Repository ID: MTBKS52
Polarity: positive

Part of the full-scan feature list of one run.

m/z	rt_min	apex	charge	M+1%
498.512	17.46	2.0e1	-	-
689.533	17.46	1.9e1	-	-
507.476	17.46	1.4e1	-	-
674.665	17.47	3.6e1	-	-
549.511	17.47	2.9e1	-	-
611.639	17.47	2.5e1	-	-
489.348	17.47	2.0e1	-	-
477.418	17.47	1.0e1	-	-
357.264	17.48	4.4e1	-	-
716.704	17.48	2.3e1	-	-
497.479	17.48	1.6e1	-	-
635.468	17.48	1.4e1	-	-
446.326	17.48	1.0e1	-	-
562.540	17.49	4.4e1	-	-
563.541	17.49	3.6e1	-	-
678.708	17.49	3.5e1	-	-
647.633	17.49	2.9e1	-	-
571.501	17.49	2.9e1	-	-
443.328	17.49	2.7e1	-	-
629.580	17.49	2.6e1	-	-
640.556	17.49	2.6e1	-	-
359.242	17.49	1.6e1	-	-
111.022	17.49	1.5e1	-	-
341.944	17.49	1.1e1	-	-
579.572	17.50	3.7e1	-	-
631.593	17.50	3.6e1	-	-
406.341	17.50	2.6e1	-	-
478.441	17.50	2.5e1	-	-
506.473	17.50	2.4e1	-	-
513.417	17.50	2.4e1	-	-
541.553	17.50	1.7e1	-	-
653.703	17.50	1.7e1	-	-
695.506	17.50	1.6e1	-	-
542.458	17.50	1.6e1	-	-
628.579	17.50	2.9e1	-	-
569.599	17.50	2.9e1	-	-
273.170	17.50	2.5e1	-	-
525.532	17.50	2.2e1	-	-
630.599	17.51	4.4e1	-	-
560.517	17.51	4.3e1	-	-
510.502	17.51	3.6e1	-	-
534.502	17.51	3.5e1	-	-
385.292	17.51	3.3e1	-	-
561.520	17.51	3.3e1	-	-
557.475	17.51	3.0e1	-	-
692.705	17.51	2.9e1	-	-
265.972	17.51	2.0e1	-	-
603.562	17.52	4.0e1	-	-
625.649	17.52	3.3e1	-	-
704.707	17.52	3.2e1	-	-
686.664	17.52	3.1e1	-	-
645.618	17.52	2.7e1	-	-
523.499	17.52	2.4e1	-	-
659.626	17.52	2.0e1	-	-
939.627	17.52	1.6e1	-	-
524.526	17.53	4.8e1	-	-
663.476	17.53	4.6e1	-	-
637.652	17.53	3.4e1	-	-
558.496	17.53	3.0e1	-	-
690.696	17.53	2.8e1	-	-
661.658	17.53	2.5e1	-	-
509.485	17.53	2.2e1	-	-
583.486	17.53	1.7e1	-	-
707.728	17.53	1.6e1	-	-
424.379	17.53	1.5e1	-	-
136.023	17.53	1.3e1	-	-
672.518	17.53	1.3e1	-	-
512.523	17.54	3.3e1	-	-
589.555	17.54	3.1e1	-	-
702.700	17.54	2.6e1	-	-
689.687	17.54	2.0e1	-	-
619.456	17.54	1.9e1	-	-
598.640	17.54	1.6e1	-	-
775.596	17.54	1.4e1	-	-
664.684	17.55	4.9e1	-	-
535.495	17.55	4.5e1	-	-
577.549	17.55	4.1e1	-	-
621.607	17.55	3.8e1	-	-
600.546	17.55	3.4e1	-	-
599.523	17.55	3.2e1	-	-
532.488	17.55	2.2e1	-	-
519.454	17.55	1.9e1	-	-
124.087	17.55	1.3e1	-	-
357.270	17.56	4.3e1	-	-
591.570	17.56	3.4e1	-	-
605.586	17.56	3.3e1	-	-
523.508	17.56	2.9e1	-	-
617.596	17.56	2.7e1	-	-
570.609	17.56	2.3e1	-	-
694.731	17.56	1.7e1	-	-
556.602	17.56	1.7e1	-	-
479.436	17.56	1.2e1	-	-
495.481	17.56	1.2e1	-	-
660.639	17.56	5.0e1	-	-
524.517	17.56	4.0e1	-	-
583.603	17.56	3.5e1	-	-
686.649	17.56	3.3e1	-	-
511.503	17.56	3.3e1	-	-
665.667	17.56	2.2e1	-	-
653.681	17.56	2.0e1	-	-
691.502	17.56	2.0e1	-	-
685.650	17.56	1.5e1	-	-
102.094	17.56	1.4e1	-	-
366.325	17.56	1.3e1	-	-
102.131	17.57	3.7e1	-	-
628.564	17.57	3.4e1	-	-
494.470	17.57	2.7e1	-	-
666.699	17.57	2.6e1	-	-
406.332	17.57	2.5e1	-	-
542.574	17.57	2.4e1	-	-
509.496	17.57	2.1e1	-	-
597.618	17.57	1.9e1	-	-
484.398	17.57	1.6e1	-	-
482.832	17.57	1.0e1	-	-
313.234	17.58	3.2e1	-	-
112.090	17.58	2.6e1	-	-
539.539	17.58	2.4e1	-	-
527.425	17.58	1.4e1	-	-
401.289	17.59	3.8e1	-	-
430.374	17.59	2.6e1	-	-
708.728	17.59	2.0e1	-	-
584.498	17.59	1.9e1	-	-
415.305	17.59	1.9e1	-	-
531.381	17.59	1.7e1	-	-
693.708	17.59	1.6e1	-	-
664.674	17.60	4.3e1	-	-
593.580	17.60	3.7e1	-	-
145.989	17.60	3.5e1	-	-
534.495	17.60	3.4e1	-	-
571.489	17.60	2.4e1	-	-
601.545	17.61	2.6e1	-	-
545.474	17.61	2.6e1	-	-
751.524	17.61	2.1e1	-	-
261.135	17.61	1.7e1	-	-
232.019	17.61	2.5e1	-	-
716.714	17.61	2.4e1	-	-
487.366	17.61	2.1e1	-	-
643.582	17.61	1.7e1	-	-
527.544	17.61	1.5e1	-	-
630.597	17.62	4.3e1	1	65
468.110	17.62	4.0e1	-	-
551.540	17.62	3.8e1	-	-
656.614	17.62	3.6e1	-	-
413.282	17.62	3.3e1	-	-
635.634	17.62	3.0e1	-	-
577.557	17.62	2.8e1	-	-
469.934	17.62	2.1e1	-	-
394.338	17.62	1.5e1	-	-
533.362	17.62	1.5e1	-	-
485.375	17.62	1.2e1	-	-
565.544	17.63	4.0e1	-	-
430.914	17.63	3.8e1	-	-
672.634	17.63	3.5e1	-	-
591.560	17.63	3.4e1	-	-
642.597	17.63	3.1e1	-	-
498.905	17.63	2.0e1	-	-
705.525	17.63	1.7e1	-	-
242.932	17.63	1.7e1	-	-
726.692	17.63	1.5e1	-	-
527.438	17.63	1.3e1	-	-
549.520	17.64	4.2e1	-	-
362.933	17.64	2.8e1	-	-
615.552	17.64	2.5e1	-	-
242.935	17.64	2.3e1	-	-
501.397	17.64	1.4e1	-	-
535.500	17.65	3.7e1	-	-
129.992	17.65	3.3e1	-	-
553.559	17.65	2.8e1	-	-
585.527	17.65	2.1e1	-	-
544.490	17.65	2.1e1	-	-
575.409	17.65	1.4e1	-	-
568.583	17.66	4.9e1	-	-
658.631	17.66	4.4e1	-	-
690.676	17.66	3.9e1	-	-
600.552	17.66	3.6e1	-	-
443.339	17.66	2.2e1	-	-
708.508	17.66	2.1e1	-	-
124.089	17.66	1.0e1	-	-
595.608	17.67	4.2e1	-	-
609.611	17.67	3.9e1	-	-
508.478	17.67	2.6e1	-	-
135.007	17.67	1.4e1	-	-
644.620	17.67	4.8e1	-	-
546.498	17.67	3.4e1	-	-
649.640	17.67	3.1e1	-	-
273.166	17.67	2.9e1	-	-
547.500	17.67	2.9e1	-	-
429.322	17.67	2.5e1	-	-
619.601	17.68	4.0e1	-	-
536.521	17.68	4.0e1	-	-
631.587	17.68	3.7e1	-	-
686.654	17.68	3.1e1	-	-
601.554	17.68	2.8e1	-	-
598.621	17.68	2.6e1	-	-
629.574	17.68	2.3e1	-	-
621.464	17.68	2.3e1	-	-
577.555	17.69	2.9e1	-	-
512.531	17.69	2.8e1	-	-
694.516	17.69	2.7e1	-	-
533.493	17.69	2.6e1	-	-
